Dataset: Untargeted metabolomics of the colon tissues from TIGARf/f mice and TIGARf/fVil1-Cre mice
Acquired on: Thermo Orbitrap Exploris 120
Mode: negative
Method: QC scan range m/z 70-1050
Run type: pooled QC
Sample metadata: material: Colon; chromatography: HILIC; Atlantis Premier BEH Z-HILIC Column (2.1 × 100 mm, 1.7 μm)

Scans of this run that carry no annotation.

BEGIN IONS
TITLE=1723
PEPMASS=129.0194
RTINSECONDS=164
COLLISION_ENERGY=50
57.035 100
END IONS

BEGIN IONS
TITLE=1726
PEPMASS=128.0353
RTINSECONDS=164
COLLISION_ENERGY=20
128.035 100
74.905 2
END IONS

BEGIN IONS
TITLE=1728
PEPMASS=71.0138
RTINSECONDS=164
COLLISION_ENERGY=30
71.014 100
52.715 23
END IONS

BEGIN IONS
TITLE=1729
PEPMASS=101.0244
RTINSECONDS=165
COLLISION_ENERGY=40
100.946 100
101.061 79
END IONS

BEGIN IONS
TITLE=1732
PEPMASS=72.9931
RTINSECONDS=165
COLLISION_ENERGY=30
72.993 100
50.228 24
END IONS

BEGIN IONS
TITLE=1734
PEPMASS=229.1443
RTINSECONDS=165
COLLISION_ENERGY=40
203.087 100
202.079 91
201.071 38
229.145 14
167.144 8
61.989 5
211.136 5
195.001 4
65.046 4
END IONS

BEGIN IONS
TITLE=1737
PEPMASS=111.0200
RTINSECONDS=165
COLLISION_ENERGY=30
111.020 100
55.462 6
END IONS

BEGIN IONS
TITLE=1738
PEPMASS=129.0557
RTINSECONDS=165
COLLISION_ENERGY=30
129.057 100
50.978 68
END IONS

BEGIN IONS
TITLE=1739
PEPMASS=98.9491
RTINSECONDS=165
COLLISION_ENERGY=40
98.949 100
59.014 13
65.203 3
END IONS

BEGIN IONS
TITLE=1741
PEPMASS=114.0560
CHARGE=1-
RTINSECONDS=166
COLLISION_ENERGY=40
114.056 100
83.240 10
95.644 9
66.035 8
END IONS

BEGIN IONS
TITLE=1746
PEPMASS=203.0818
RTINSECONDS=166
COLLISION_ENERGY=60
59.014 100
201.071 28
61.018 3
END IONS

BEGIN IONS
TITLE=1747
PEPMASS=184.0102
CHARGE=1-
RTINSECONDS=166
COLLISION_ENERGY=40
74.849 100
65.020 83
116.813 82
END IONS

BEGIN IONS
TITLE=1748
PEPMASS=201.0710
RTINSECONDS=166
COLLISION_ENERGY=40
59.014 100
157.036 4
201.072 3
END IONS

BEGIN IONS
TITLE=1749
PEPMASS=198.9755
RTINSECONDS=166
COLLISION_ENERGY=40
121.414 100
62.169 90
175.406 84
85.631 84
158.775 84
94.440 82
144.985 81
END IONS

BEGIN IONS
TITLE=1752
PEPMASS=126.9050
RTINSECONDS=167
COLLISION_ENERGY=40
126.905 100
59.014 6
61.988 2
END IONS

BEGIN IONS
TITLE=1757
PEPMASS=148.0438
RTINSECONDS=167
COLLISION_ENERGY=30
61.989 100
62.986 62
111.118 24
87.882 22
138.086 19
END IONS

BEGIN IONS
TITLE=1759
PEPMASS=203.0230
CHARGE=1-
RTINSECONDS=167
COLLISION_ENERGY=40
59.014 100
201.072 36
203.024 10
159.034 4
61.018 4
60.017 4
68.905 3
END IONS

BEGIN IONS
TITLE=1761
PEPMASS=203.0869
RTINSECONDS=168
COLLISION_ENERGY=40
59.014 100
203.087 90
201.072 26
89.024 5
91.029 4
END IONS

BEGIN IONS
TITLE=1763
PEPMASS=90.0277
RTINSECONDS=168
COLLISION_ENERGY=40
90.028 100
90.010 13
END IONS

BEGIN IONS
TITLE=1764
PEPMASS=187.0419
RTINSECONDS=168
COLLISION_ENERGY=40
115.021 100
187.042 97
71.014 6
END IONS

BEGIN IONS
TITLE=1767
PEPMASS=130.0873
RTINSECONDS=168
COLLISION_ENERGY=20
130.087 100
88.041 11
END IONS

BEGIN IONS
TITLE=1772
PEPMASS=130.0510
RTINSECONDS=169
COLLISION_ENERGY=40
88.041 100
63.001 21
130.052 20
END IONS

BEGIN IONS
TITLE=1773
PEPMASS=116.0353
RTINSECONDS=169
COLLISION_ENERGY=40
99.926 100
89.014 35
END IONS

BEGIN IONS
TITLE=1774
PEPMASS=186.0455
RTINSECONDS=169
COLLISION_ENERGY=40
186.046 100
114.025 93
71.014 6
115.021 4
END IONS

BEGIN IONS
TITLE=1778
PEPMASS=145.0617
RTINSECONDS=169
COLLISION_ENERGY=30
66.010 100
145.062 58
END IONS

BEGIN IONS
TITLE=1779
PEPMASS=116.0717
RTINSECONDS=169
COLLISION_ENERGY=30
116.072 100
116.025 73
115.921 50
116.034 16
END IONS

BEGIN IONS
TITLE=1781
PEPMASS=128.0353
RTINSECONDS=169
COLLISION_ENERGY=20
128.035 100
54.160 3
END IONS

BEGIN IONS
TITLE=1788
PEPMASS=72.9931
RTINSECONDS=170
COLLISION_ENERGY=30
73.030 100
72.993 27
END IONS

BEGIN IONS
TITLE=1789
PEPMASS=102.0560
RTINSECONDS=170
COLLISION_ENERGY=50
102.056 100
61.988 80
90.568 72
86.150 69
55.252 67
50.293 61
50.543 57
81.360 56
62.148 56
END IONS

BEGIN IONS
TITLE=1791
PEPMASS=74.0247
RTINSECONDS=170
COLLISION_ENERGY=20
74.025 100
END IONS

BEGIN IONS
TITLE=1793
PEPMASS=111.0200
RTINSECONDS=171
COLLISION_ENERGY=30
111.020 100
61.331 7
70.363 6
70.315 6
51.027 6
END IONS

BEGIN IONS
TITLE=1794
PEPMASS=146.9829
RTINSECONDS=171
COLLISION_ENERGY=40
61.988 100
END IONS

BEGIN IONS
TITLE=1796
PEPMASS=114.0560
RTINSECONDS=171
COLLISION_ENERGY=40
114.056 100
87.920 9
95.094 8
END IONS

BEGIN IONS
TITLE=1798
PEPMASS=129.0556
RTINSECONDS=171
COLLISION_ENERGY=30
75.353 100
129.057 89
END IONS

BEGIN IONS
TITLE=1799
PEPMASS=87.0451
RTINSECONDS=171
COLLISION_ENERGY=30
87.009 100
87.045 29
END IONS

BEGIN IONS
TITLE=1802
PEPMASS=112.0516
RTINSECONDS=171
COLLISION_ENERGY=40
112.052 100
68.002 4
END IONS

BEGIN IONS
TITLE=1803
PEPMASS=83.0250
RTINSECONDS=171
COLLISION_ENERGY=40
83.025 100
68.002 7
END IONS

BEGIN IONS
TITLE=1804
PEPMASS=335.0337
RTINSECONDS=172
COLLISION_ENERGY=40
202.079 100
203.087 97
89.024 51
171.014 49
201.071 43
129.005 10
52.037 5
END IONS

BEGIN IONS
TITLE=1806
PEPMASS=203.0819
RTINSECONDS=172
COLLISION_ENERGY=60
59.014 100
201.072 21
55.051 3
END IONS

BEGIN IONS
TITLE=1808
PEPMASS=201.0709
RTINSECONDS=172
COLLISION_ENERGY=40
59.014 100
89.024 28
157.036 4
END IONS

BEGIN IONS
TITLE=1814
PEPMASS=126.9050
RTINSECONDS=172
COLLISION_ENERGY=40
126.905 100
59.014 5
67.318 2
104.626 2
111.231 2
END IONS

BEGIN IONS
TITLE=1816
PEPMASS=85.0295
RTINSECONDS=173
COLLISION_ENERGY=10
57.993 100
85.030 81
END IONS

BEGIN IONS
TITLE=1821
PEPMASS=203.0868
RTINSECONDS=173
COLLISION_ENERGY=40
59.014 100
203.087 80
201.072 35
61.018 4
159.035 3
60.017 3
200.117 3
END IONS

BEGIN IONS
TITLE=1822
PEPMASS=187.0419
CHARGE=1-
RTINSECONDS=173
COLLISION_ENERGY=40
187.042 100
115.021 90
123.915 5
169.169 5
END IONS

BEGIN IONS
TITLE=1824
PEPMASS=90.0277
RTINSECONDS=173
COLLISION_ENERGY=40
90.028 100
63.416 5
72.297 5
END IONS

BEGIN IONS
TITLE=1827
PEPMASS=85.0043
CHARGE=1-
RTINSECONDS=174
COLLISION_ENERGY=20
55.294 100
59.087 97
END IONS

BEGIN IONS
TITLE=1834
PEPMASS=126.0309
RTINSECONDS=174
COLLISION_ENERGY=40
126.031 100
55.030 18
60.018 15
END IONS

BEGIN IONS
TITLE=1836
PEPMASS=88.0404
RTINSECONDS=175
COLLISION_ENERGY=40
88.040 100
55.031 3
62.638 3
73.130 2
END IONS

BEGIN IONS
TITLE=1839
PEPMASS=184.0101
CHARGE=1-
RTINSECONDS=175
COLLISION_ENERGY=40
184.010 100
136.700 68
65.569 51
END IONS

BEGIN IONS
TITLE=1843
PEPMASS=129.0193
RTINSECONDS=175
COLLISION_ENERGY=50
79.449 100
61.457 94
51.576 91
106.249 88
121.908 80
END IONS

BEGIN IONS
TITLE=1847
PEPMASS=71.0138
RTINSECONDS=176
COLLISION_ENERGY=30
71.014 100
57.231 14
END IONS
